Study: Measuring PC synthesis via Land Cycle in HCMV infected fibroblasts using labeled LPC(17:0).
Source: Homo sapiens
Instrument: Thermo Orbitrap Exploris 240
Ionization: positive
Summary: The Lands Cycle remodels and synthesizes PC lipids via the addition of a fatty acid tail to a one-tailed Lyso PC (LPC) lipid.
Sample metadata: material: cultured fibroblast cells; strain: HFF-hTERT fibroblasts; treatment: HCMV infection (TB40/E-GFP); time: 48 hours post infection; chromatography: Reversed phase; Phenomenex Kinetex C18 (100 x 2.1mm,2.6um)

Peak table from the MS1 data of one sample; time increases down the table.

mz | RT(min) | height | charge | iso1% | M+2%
399.3661 | 11.75 | 6.3e4 | - | - | -
860.7685 | 11.76 | 2.3e5 | 1 | 66 | -
964.7374 | 11.76 | 1.6e5 | 1 | 70 | -
531.2716 | 11.76 | 1.2e5 | - | - | -
1110.8535 | 11.76 | 1.2e5 | - | - | -
493.2583 | 11.76 | 8.3e4 | - | - | -
772.2726 | 11.76 | 7.2e4 | - | - | -
612.5924 | 11.76 | 6.7e4 | - | - | -
827.7087 | 11.77 | 7.4e5 | 1 | 61 | 21
940.8313 | 11.77 | 7.1e5 | 1 | 62 | -
209.1172 | 11.77 | 5.7e5 | - | - | -
919.7135 | 11.77 | 4.4e5 | 1 | 69 | 29
892.8312 | 11.77 | 4.3e5 | 1 | 66 | -
925.7948 | 11.77 | 3.5e5 | 1 | 77 | 18
1342.1431 | 11.77 | 2.9e5 | 1 | 86 | -
843.6822 | 11.77 | 1.2e5 | - | - | -
520.4359 | 11.77 | 1.1e5 | - | - | -
1338.1901 | 11.77 | 8.9e4 | - | - | -
527.3195 | 11.77 | 8.1e4 | - | - | -
751.5608 | 11.77 | 7.5e4 | - | - | -
879.8186 | 11.77 | 7.3e4 | - | - | -
415.2115 | 11.77 | 7.2e4 | - | - | -
864.8000 | 11.79 | 2.5e5 | 1 | 83 | -
1572.4279 | 11.79 | 1.7e5 | 1 | 143 | -
844.6854 | 11.79 | 1.3e5 | - | - | -
967.8501 | 11.79 | 1.1e5 | - | - | -
971.7276 | 11.79 | 9.1e4 | 1 | 67 | -
574.3161 | 11.79 | 6.5e4 | - | - | -
697.6681 | 11.80 | 8.5e4 | - | - | -
769.6731 | 11.80 | 7.5e4 | - | - | -
661.5315 | 11.81 | 6.3e5 | 1 | 42 | 10
682.6489 | 11.81 | 4.5e5 | 1 | 54 | -
926.8517 | 11.81 | 3.6e5 | 1 | 61 | 26
1891.6984 | 11.81 | 2.2e5 | 1 | 82 | -
1035.8338 | 11.81 | 1.6e5 | 1 | 70 | -
667.6132 | 11.81 | 1.4e5 | - | - | -
1284.1011 | 11.81 | 1.3e5 | 1 | 81 | -
513.8426 | 11.81 | 1.2e5 | - | - | -
696.6646 | 11.81 | 1.2e5 | - | - | -
878.8314 | 11.81 | 1.1e5 | - | - | -
1027.9729 | 11.81 | 1.0e5 | 1 | 87 | -
1286.8594 | 11.81 | 8.6e4 | - | - | -
710.6803 | 11.83 | 4.4e5 | 1 | 56 | -
1318.1428 | 11.83 | 4.1e5 | 1 | 106 | 59
1313.1876 | 11.83 | 3.3e5 | 1 | 95 | 47
377.1959 | 11.83 | 1.0e5 | - | - | -
714.5480 | 11.83 | 7.8e4 | - | - | -
516.3318 | 11.83 | 7.7e4 | - | - | -
991.9192 | 11.83 | 6.2e4 | - | - | -
760.6959 | 11.84 | 5.2e5 | 1 | 51 | -
673.5912 | 11.84 | 1.4e5 | - | - | -
746.6803 | 11.84 | 1.3e5 | 1 | 47 | -
1369.1624 | 11.84 | 7.4e4 | - | - | -
711.5470 | 11.86 | 4.0e5 | 1 | 52 | -
732.6647 | 11.86 | 3.7e5 | 1 | 70 | -
610.4098 | 11.86 | 7.5e4 | - | - | -
277.1797 | 11.86 | 7.3e4 | - | - | -
503.4135 | 11.86 | 6.8e4 | - | - | -
1006.8783 | 11.88 | 7.0e5 | 1 | 73 | -
890.8156 | 11.88 | 3.4e5 | 1 | 69 | -
927.7395 | 11.88 | 2.9e5 | 1 | 82 | 28
869.6980 | 11.88 | 2.4e5 | 1 | 61 | -
993.8658 | 11.88 | 1.2e5 | - | - | -
905.8345 | 11.88 | 1.1e5 | - | - | -
943.7136 | 11.88 | 9.2e4 | - | - | -
964.8313 | 11.88 | 9.1e4 | - | - | -
918.8472 | 11.90 | 5.8e5 | 1 | 65 | -
894.8472 | 11.90 | 2.8e5 | 1 | 71 | -
815.7091 | 11.90 | 1.4e5 | 1 | 39 | -
448.2693 | 11.90 | 9.0e4 | - | - | -
810.7535 | 11.91 | 6.5e5 | 1 | 57 | 17
772.6956 | 11.91 | 3.9e5 | 1 | 59 | -
1420.1887 | 11.91 | 3.1e5 | 1 | 122 | 59
728.6330 | 11.91 | 1.3e5 | - | - | -
702.5429 | 11.91 | 9.8e4 | - | - | -
806.5657 | 11.91 | 9.5e4 | - | - | -
713.5622 | 11.91 | 9.5e4 | - | - | -
772.6594 | 11.91 | 8.0e4 | - | - | -
697.5889 | 11.92 | 6.6e5 | 1 | 47 | 13
692.6337 | 11.92 | 6.6e5 | 1 | 53 | -
743.6441 | 11.92 | 5.5e5 | 1 | 59 | 14
776.7275 | 11.92 | 5.1e5 | 1 | 69 | -
798.7113 | 11.92 | 4.1e5 | - | - | -
699.6067 | 11.92 | 3.0e5 | 1 | 53 | -
1415.2341 | 11.92 | 2.5e5 | 1 | 140 | -
789.5757 | 11.92 | 1.9e5 | - | - | -
886.7843 | 11.92 | 1.9e5 | 1 | 71 | -
730.6493 | 11.92 | 1.6e5 | 1 | 58 | -
702.3993 | 11.92 | 9.1e4 | - | - | -
431.2427 | 11.92 | 8.6e4 | - | - | -
577.5189 | 11.92 | 8.3e4 | - | - | -
575.5032 | 11.92 | 8.0e4 | - | - | -
734.6805 | 11.92 | 7.9e4 | - | - | -
287.2731 | 11.92 | 6.4e4 | - | - | -
1370.1738 | 11.94 | 4.9e5 | 1 | 112 | 45
762.7114 | 11.94 | 4.4e5 | 1 | 55 | 16
1365.2185 | 11.94 | 2.4e5 | 1 | 130 | -
1294.1426 | 11.94 | 9.7e4 | - | - | -
756.5504 | 11.94 | 7.8e4 | 1 | 64 | -
451.3611 | 11.94 | 7.8e4 | - | - | -
243.2107 | 11.94 | 7.1e4 | - | - | -
257.2264 | 11.94 | 6.9e4 | - | - | -
617.4661 | 11.94 | 6.6e4 | - | - | -
736.6959 | 11.95 | 7.5e5 | 1 | 50 | 15
687.5469 | 11.95 | 7.4e5 | 1 | 57 | -
708.6647 | 11.95 | 6.3e5 | 1 | 52 | 13
1320.1585 | 11.95 | 6.1e5 | 1 | 105 | 64
678.6176 | 11.95 | 4.3e5 | 1 | 52 | -
1315.2035 | 11.95 | 4.1e5 | 1 | 115 | 49
748.6955 | 11.95 | 2.9e5 | 1 | 43 | -
683.5730 | 11.95 | 2.8e5 | 1 | 57 | -
693.6271 | 11.95 | 2.1e5 | - | - | -
1033.8973 | 11.95 | 2.1e5 | - | - | -
1333.1614 | 11.95 | 1.7e5 | - | - | -
722.6804 | 11.95 | 1.3e5 | - | - | -
723.6836 | 11.95 | 1.1e5 | - | - | -
494.4112 | 11.95 | 1.1e5 | - | - | -
1332.1589 | 11.95 | 1.1e5 | - | - | -
1018.8785 | 11.95 | 8.6e4 | - | - | -
904.8469 | 11.95 | 7.1e4 | - | - | -
948.8001 | 11.96 | 7.0e5 | 1 | 77 | -
1282.1428 | 11.96 | 3.3e5 | 1 | 81 | -
1277.1873 | 11.96 | 1.7e5 | 1 | 98 | 54
680.6338 | 11.96 | 1.3e5 | - | - | -
1061.8499 | 11.96 | 1.1e5 | - | - | -
1056.8939 | 11.96 | 8.7e4 | 1 | 82 | -
712.6960 | 11.98 | 4.0e5 | 1 | 49 | -
972.8000 | 11.98 | 1.6e5 | 1 | 62 | -
628.6024 | 11.98 | 1.3e5 | 1 | 65 | -
467.2210 | 11.98 | 7.8e4 | - | - | -
752.5582 | 11.98 | 7.2e4 | - | - | -
789.6190 | 11.98 | 6.6e4 | - | - | -
916.8312 | 11.99 | 5.8e5 | 1 | 58 | -
1032.8941 | 11.99 | 2.5e5 | - | - | -
953.7558 | 11.99 | 1.6e5 | 1 | 59 | -
649.5915 | 11.99 | 9.9e4 | - | - | -
947.7274 | 11.99 | 9.7e4 | - | - | -
964.7175 | 11.99 | 7.7e4 | - | - | -
920.8625 | 12.01 | 6.0e5 | 1 | 60 | 22
895.7137 | 12.01 | 4.1e5 | 1 | 63 | 20
841.7239 | 12.01 | 2.4e5 | 1 | 83 | -
725.3654 | 12.01 | 7.6e4 | - | - | -
946.7329 | 12.01 | 6.6e4 | - | - | -
1008.8939 | 12.02 | 6.1e5 | 1 | 72 | -
929.7552 | 12.02 | 2.9e5 | 1 | 62 | 30
994.8783 | 12.02 | 1.9e5 | 1 | 64 | -
967.8504 | 12.02 | 1.1e5 | - | - | -
910.7846 | 12.02 | 9.7e4 | - | - | -
788.7276 | 12.02 | 9.2e4 | - | - | -
945.7298 | 12.02 | 6.8e4 | - | - | -
977.9567 | 12.03 | 1.7e5 | - | - | -
704.6335 | 12.03 | 1.1e5 | 1 | 60 | -
998.8160 | 12.03 | 9.0e4 | 1 | 74 | -
1303.2033 | 12.03 | 6.9e4 | 1 | 78 | -
876.8363 | 12.05 | 2.3e5 | 1 | 59 | -
724.6959 | 12.05 | 2.0e5 | 1 | 54 | -
1646.4469 | 12.05 | 1.5e5 | 1 | 138 | -
1308.1581 | 12.05 | 1.3e5 | 1 | 82 | -
905.8347 | 12.05 | 6.9e4 | - | - | -
786.7118 | 12.06 | 2.9e5 | - | - | -
758.6802 | 12.06 | 2.4e5 | 1 | 56 | -
737.5626 | 12.06 | 2.1e5 | - | - | -
675.5465 | 12.06 | 2.1e5 | 1 | 62 | -
696.6647 | 12.06 | 1.9e5 | - | - | -
1296.1581 | 12.06 | 1.8e5 | 1 | 118 | 53
1292.2059 | 12.06 | 1.0e5 | - | - | -
942.8471 | 12.07 | 7.3e5 | 1 | 69 | -
946.8789 | 12.07 | 5.5e5 | 1 | 80 | 26
927.8103 | 12.07 | 4.0e5 | 1 | 54 | 17
867.7397 | 12.07 | 2.1e5 | 1 | 74 | -
402.2083 | 12.07 | 6.7e4 | - | - | -
921.7293 | 12.09 | 4.9e5 | 1 | 62 | 19
763.5781 | 12.09 | 3.5e5 | - | - | -
812.7270 | 12.09 | 3.3e5 | 1 | 51 | -
769.6594 | 12.09 | 1.3e5 | - | - | -
936.7996 | 12.09 | 1.2e5 | 1 | 79 | -
955.7716 | 12.09 | 9.7e4 | - | - | -
1020.8942 | 12.09 | 9.4e4 | 1 | 79 | -
1336.1808 | 12.09 | 7.7e4 | - | - | -
648.4618 | 12.09 | 7.6e4 | - | - | -
447.1562 | 12.09 | 7.0e4 | - | - | -
784.6957 | 12.10 | 3.3e5 | 1 | 46 | -
973.7429 | 12.10 | 1.0e5 | - | - | -
703.5843 | 12.10 | 6.5e4 | - | - | -
974.8157 | 12.11 | 2.1e5 | 1 | 58 | -
551.5033 | 12.11 | 1.5e5 | - | - | -
897.7110 | 12.11 | 7.1e4 | - | - | -
470.3687 | 12.11 | 6.5e4 | - | - | -
661.4924 | 12.11 | 6.4e4 | - | - | -
579.4018 | 12.11 | 6.3e4 | - | - | -
764.7177 | 12.11 | 6.3e4 | - | - | -
894.8471 | 12.13 | 7.4e5 | 1 | 62 | 21
866.8157 | 12.13 | 4.6e5 | 1 | 55 | 15
845.6982 | 12.13 | 3.1e5 | 1 | 49 | -
880.8312 | 12.13 | 1.8e5 | 1 | 61 | -
1361.8771 | 12.13 | 1.2e5 | - | - | -
1058.9101 | 12.13 | 9.2e4 | - | - | -
956.7746 | 12.13 | 7.9e4 | - | - | -
569.3664 | 12.13 | 6.5e4 | - | - | -
997.8975 | 12.13 | 6.1e4 | - | - | -
730.6490 | 12.14 | 1.1e5 | - | - | -
728.6665 | 12.16 | 7.6e4 | - | - | -
893.7553 | 12.17 | 1.1e5 | - | - | -
766.5797 | 12.17 | 8.1e4 | - | - | -
974.9008 | 12.17 | 6.6e4 | - | - | -
371.3154 | 12.17 | 6.3e4 | - | - | -
734.6803 | 12.18 | 6.5e5 | 1 | 46 | 13
713.5627 | 12.18 | 5.2e5 | 1 | 60 | -
685.5888 | 12.18 | 3.2e5 | 1 | 70 | -
1367.2344 | 12.18 | 2.7e5 | 1 | 90 | -
675.6066 | 12.18 | 2.7e5 | 1 | 45 | -
1372.1897 | 12.18 | 2.5e5 | 1 | 99 | 49
774.7114 | 12.18 | 1.9e5 | 1 | 45 | -
748.6958 | 12.18 | 1.9e5 | 1 | 56 | -
1530.3426 | 12.18 | 8.9e4 | 1 | 122 | -
706.6491 | 12.18 | 8.6e4 | 1 | 58 | -
312.3261 | 12.18 | 6.4e4 | - | - | -
680.6333 | 12.20 | 6.6e5 | 1 | 44 | -
892.8313 | 12.20 | 6.5e5 | 1 | 54 | -
888.8000 | 12.20 | 5.2e5 | 1 | 64 | -
764.7286 | 12.20 | 3.3e5 | 1 | 50 | -
907.8502 | 12.20 | 1.7e5 | - | - | -
1310.1745 | 12.20 | 1.6e5 | 1 | 105 | -
912.8000 | 12.20 | 1.4e5 | 1 | 56 | -
713.6476 | 12.20 | 6.5e4 | - | - | -
712.6960 | 12.21 | 7.6e5 | 1 | 50 | 16
871.7134 | 12.21 | 3.8e5 | 1 | 60 | -
1480.3252 | 12.21 | 3.2e5 | 1 | 96 | 73
1306.2220 | 12.21 | 2.3e5 | - | - | -
718.5305 | 12.21 | 7.5e4 | - | - | -
1012.9167 | 12.21 | 6.0e4 | - | - | -
684.6646 | 12.22 | 6.5e5 | 1 | 42 | -
663.5472 | 12.22 | 5.3e5 | 1 | 47 | -
880.8465 | 12.22 | 3.7e5 | 1 | 66 | -
1288.1322 | 12.22 | 3.0e5 | 1 | 82 | -
993.9349 | 12.22 | 2.3e5 | - | - | -
1310.2539 | 12.22 | 1.9e5 | - | - | -
698.6801 | 12.22 | 1.6e5 | 1 | 65 | -
908.8784 | 12.22 | 1.5e5 | 1 | 72 | -
1338.2848 | 12.22 | 1.5e5 | - | - | -
1037.8491 | 12.22 | 1.5e5 | 1 | 103 | -
715.5598 | 12.22 | 1.3e5 | - | - | -
1309.2505 | 12.22 | 1.3e5 | - | - | -
612.1807 | 12.22 | 1.3e5 | - | - | -
492.4260 | 12.22 | 9.3e4 | - | - | -
656.6335 | 12.22 | 8.5e4 | - | - | -
625.2359 | 12.22 | 8.2e4 | - | - | -
573.4400 | 12.22 | 7.4e4 | - | - | -
1343.2347 | 12.24 | 5.1e5 | 1 | 102 | 53
1348.1898 | 12.24 | 3.5e5 | 1 | 113 | 56
739.5781 | 12.24 | 2.0e5 | 1 | 68 | -
578.5221 | 12.24 | 1.3e5 | - | - | -
701.6227 | 12.24 | 9.7e4 | - | - | -
1923.7617 | 12.25 | 6.3e5 | 1 | 82 | -
788.7268 | 12.25 | 3.8e5 | 1 | 53 | -
760.6956 | 12.25 | 2.6e5 | 1 | 66 | -
745.6591 | 12.25 | 2.0e5 | - | - | -
1506.3410 | 12.25 | 1.6e5 | 1 | 103 | -
932.7736 | 12.25 | 1.3e5 | - | - | -
1000.8311 | 12.25 | 1.1e5 | - | - | -
277.1797 | 12.25 | 6.3e4 | - | - | -
1948.7691 | 12.26 | 2.7e5 | 1 | 136 | -
1276.1935 | 12.26 | 2.3e5 | 1 | 97 | -
938.8153 | 12.26 | 1.4e5 | 1 | 70 | -
1374.2062 | 12.26 | 1.2e5 | - | - | -
949.7430 | 12.26 | 1.0e5 | 1 | 94 | -
642.3422 | 12.26 | 7.7e4 | - | - | -
1369.2493 | 12.28 | 2.9e5 | 1 | 121 | -
1722.4653 | 12.28 | 2.2e5 | 1 | 83 | 87
1944.8215 | 12.28 | 1.7e5 | - | - | -
966.7330 | 12.28 | 9.2e4 | - | - | -
1720.4636 | 12.28 | 8.2e4 | - | - | -
835.2384 | 12.28 | 7.2e4 | - | - | -
559.4934 | 12.28 | 7.1e4 | - | - | -
758.5658 | 12.29 | 3.6e5 | 1 | 37 | -
897.7290 | 12.29 | 3.3e5 | 1 | 47 | -
1034.9097 | 12.29 | 3.1e5 | 1 | 57 | -
731.5474 | 12.29 | 2.8e5 | 1 | 42 | -
359.2046 | 12.29 | 2.8e5 | - | - | -
577.5187 | 12.29 | 2.7e5 | - | - | -
1532.3567 | 12.29 | 2.4e5 | 1 | 144 | 104
247.2419 | 12.29 | 1.9e5 | - | - | -
217.1951 | 12.29 | 1.7e5 | - | - | -
1058.9100 | 12.29 | 1.6e5 | 1 | 103 | -
219.2107 | 12.29 | 1.3e5 | - | - | -
467.2620 | 12.29 | 1.0e5 | - | - | -
665.4600 | 12.29 | 7.5e4 | - | - | -
918.8467 | 12.31 | 7.8e5 | 1 | 66 | -
741.5760 | 12.31 | 6.9e5 | 1 | 51 | 19
651.6068 | 12.31 | 5.2e5 | 1 | 58 | -
243.2106 | 12.31 | 4.8e5 | 1 | 21 | -
906.8621 | 12.31 | 4.7e5 | - | - | -
907.8655 | 12.31 | 4.5e5 | - | - | -
287.2731 | 12.31 | 4.0e5 | - | - | -
313.2889 | 12.31 | 3.5e5 | - | - | -
1392.1769 | 12.31 | 3.2e5 | 1 | 74 | -
259.2417 | 12.31 | 3.0e5 | - | - | -
273.2575 | 12.31 | 2.8e5 | - | - | -
735.5592 | 12.31 | 2.8e5 | - | - | -
215.1794 | 12.31 | 2.5e5 | - | - | -
203.1794 | 12.31 | 2.4e5 | - | - | -
803.5460 | 12.31 | 2.4e5 | - | - | -
233.2263 | 12.31 | 2.1e5 | - | - | -
386.3779 | 12.31 | 1.7e5 | - | - | -
809.5629 | 12.31 | 1.7e5 | - | - | -
299.2731 | 12.31 | 1.6e5 | - | - | -
724.6593 | 12.31 | 1.6e5 | 1 | 74 | -
285.2574 | 12.31 | 1.1e5 | - | - | -
341.2685 | 12.31 | 1.0e5 | - | - | -
602.4470 | 12.31 | 1.0e5 | - | - | -
410.3476 | 12.31 | 1.0e5 | - | - | -
335.2791 | 12.31 | 8.4e4 | - | - | -
812.5406 | 12.31 | 7.4e4 | - | - | -
1403.3277 | 12.32 | 6.4e5 | 1 | 100 | 47
1340.1628 | 12.32 | 5.2e5 | 1 | 113 | 72
750.7111 | 12.32 | 4.6e5 | 1 | 70 | -
682.6490 | 12.32 | 4.4e5 | 1 | 45 | -
257.2263 | 12.32 | 3.8e5 | - | - | -
934.8944 | 12.32 | 2.9e5 | 1 | 76 | -
419.2428 | 12.32 | 2.5e5 | - | - | -
229.1950 | 12.32 | 2.5e5 | - | - | -
1063.8651 | 12.32 | 2.4e5 | 1 | 61 | -
977.8348 | 12.32 | 2.1e5 | - | - | -
419.3155 | 12.32 | 2.1e5 | - | - | -
660.4886 | 12.32 | 2.0e5 | - | - | -
201.1638 | 12.32 | 1.8e5 | - | - | -
1389.3125 | 12.32 | 1.6e5 | 1 | 76 | -
1361.2809 | 12.32 | 1.5e5 | 1 | 110 | -
699.2545 | 12.32 | 1.3e5 | - | - | -
604.5378 | 12.32 | 1.2e5 | - | - | -
490.3161 | 12.32 | 7.1e4 | - | - | -
1357.2492 | 12.33 | 4.0e5 | 1 | 102 | -
922.8780 | 12.33 | 3.0e5 | 1 | 76 | -
663.6079 | 12.33 | 1.8e5 | - | - | -
517.4464 | 12.33 | 1.4e5 | - | - | -
286.3014 | 12.33 | 8.7e4 | - | - | -
1331.2342 | 12.33 | 8.3e4 | - | - | -
929.8466 | 12.33 | 6.0e4 | - | - | -
914.8155 | 12.35 | 2.9e5 | 1 | 64 | -
1363.2091 | 12.35 | 2.5e5 | - | - | -
1558.3721 | 12.35 | 1.5e5 | 1 | 127 | 69
1362.2060 | 12.35 | 1.5e5 | - | - | -
790.7426 | 12.36 | 6.0e5 | 1 | 65 | -
711.6043 | 12.36 | 5.0e5 | 1 | 63 | -
1307.2349 | 12.36 | 4.8e5 | 1 | 121 | 33
1396.2694 | 12.36 | 2.2e5 | - | - | -
680.4794 | 12.36 | 1.5e5 | - | - | -
769.6732 | 12.36 | 6.0e4 | - | - | -
1312.1899 | 12.37 | 4.2e5 | 1 | 86 | -
1345.2502 | 12.37 | 2.7e5 | 1 | 94 | 65
931.8329 | 12.37 | 8.8e4 | - | - | -
947.7450 | 12.37 | 6.4e4 | - | - | -
503.4135 | 12.37 | 6.2e4 | - | - | -
923.7446 | 12.39 | 5.2e5 | 1 | 69 | 24
740.7278 | 12.39 | 4.1e5 | 1 | 73 | -
656.6336 | 12.39 | 3.4e5 | 1 | 48 | -
814.7427 | 12.39 | 3.1e5 | 1 | 76 | -
931.7707 | 12.39 | 3.1e5 | 1 | 68 | -
786.7113 | 12.39 | 3.1e5 | 1 | 55 | -
603.5345 | 12.39 | 1.8e5 | - | - | -
996.8938 | 12.39 | 1.6e5 | 1 | 96 | -
975.7589 | 12.39 | 1.2e5 | - | - | -
1002.8474 | 12.39 | 8.8e4 | - | - | -
1010.9096 | 12.40 | 6.6e5 | 1 | 87 | -
765.5937 | 12.40 | 3.7e5 | 1 | 54 | 52
718.6490 | 12.40 | 2.7e5 | - | - | -
869.7556 | 12.40 | 2.6e5 | 1 | 83 | -
771.6751 | 12.40 | 2.3e5 | 1 | 51 | -
976.8313 | 12.40 | 2.3e5 | - | - | -
1350.2053 | 12.40 | 2.2e5 | 1 | 105 | 49
802.7428 | 12.40 | 1.5e5 | 1 | 71 | -
969.8660 | 12.40 | 1.4e5 | - | - | -
826.7424 | 12.40 | 1.0e5 | - | - | -
677.5625 | 12.40 | 8.9e4 | - | - | -
1584.3871 | 12.40 | 7.2e4 | - | - | -
801.7299 | 12.40 | 7.1e4 | - | - | -
1421.2810 | 12.40 | 6.8e4 | - | - | -
921.8656 | 12.40 | 6.4e4 | - | - | -
948.8943 | 12.42 | 7.7e5 | 1 | 77 | 29
723.6044 | 12.42 | 1.1e5 | - | - | -
1427.2404 | 12.42 | 7.5e4 | - | - | -
412.1884 | 12.42 | 6.1e4 | - | - | -
917.8337 | 12.43 | 8.6e4 | - | - | -
467.2211 | 12.43 | 7.8e4 | - | - | -
932.8786 | 12.43 | 6.3e4 | - | - | -
715.5783 | 12.44 | 7.6e5 | 1 | 59 | 11
1376.2212 | 12.44 | 7.2e5 | 1 | 96 | 45
736.6959 | 12.44 | 7.0e5 | 1 | 56 | -
1371.2657 | 12.44 | 5.9e5 | 1 | 105 | 52
1036.9253 | 12.44 | 3.9e5 | 1 | 69 | 33
721.6595 | 12.44 | 3.0e5 | 1 | 55 | -
776.7271 | 12.44 | 2.2e5 | 1 | 58 | -
383.3672 | 12.44 | 1.9e5 | 1 | 31 | -
649.5891 | 12.44 | 1.9e5 | 1 | 41 | -
957.7869 | 12.44 | 1.8e5 | 1 | 68 | -
708.6648 | 12.44 | 1.5e5 | - | - | -
1090.8849 | 12.44 | 1.3e5 | - | - | -
1022.9099 | 12.44 | 1.1e5 | 1 | 92 | -
1089.8816 | 12.44 | 8.9e4 | - | - | -
784.5821 | 12.44 | 8.5e4 | - | - | -
